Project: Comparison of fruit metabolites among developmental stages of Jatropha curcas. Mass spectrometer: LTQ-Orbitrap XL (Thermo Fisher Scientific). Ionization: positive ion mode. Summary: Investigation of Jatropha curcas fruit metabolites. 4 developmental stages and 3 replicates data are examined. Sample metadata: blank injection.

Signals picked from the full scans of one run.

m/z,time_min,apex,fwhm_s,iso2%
359.243,39.30,2.0e4,71,-
277.216,39.30,1.6e4,35,-
327.235,39.33,3.8e4,131,-
362.308,39.33,3.4e4,73,-
319.058,39.33,2.4e4,17,-
272.208,39.33,2.3e4,21,-
704.450,39.33,2.2e4,109,-
391.271,39.36,2.1e4,42,-
198.931,39.36,2.1e4,94,-
753.476,39.36,1.6e4,52,-
374.272,39.39,3.6e4,165,-
351.193,39.39,3.5e4,23,-
296.230,39.39,3.4e4,23,-
755.493,39.39,2.5e4,62,-
389.235,39.39,1.6e4,28,-
330.264,39.42,3.1e4,28,-
235.192,39.42,2.8e4,28,-
396.226,39.45,6.2e4,21,-
471.257,39.45,1.8e4,31,-
198.927,39.45,1.7e4,70,-
273.206,39.45,1.7e4,98,-
371.363,39.51,3.8e4,24,-
280.129,39.51,2.0e4,77,-
374.290,39.53,1.9e4,35,-
369.225,39.56,3.2e4,148,-
350.290,39.56,2.8e4,30,-
341.260,39.56,1.7e4,40,-
329.278,39.56,1.6e4,77,-
341.243,39.59,2.0e4,10,-
324.290,39.59,1.8e4,17,-
553.595,39.62,3.7e4,14,-
199.108,39.62,2.0e4,33,-
667.515,39.62,2.0e4,24,-
385.274,39.62,1.7e4,31,-
427.191,39.62,1.6e4,28,-
309.986,39.65,2.4e4,17,-
535.270,39.68,4.3e4,10,-
183.174,39.71,4.4e4,24,-
577.578,39.71,1.9e4,33,-
353.230,39.76,1.6e4,74,-
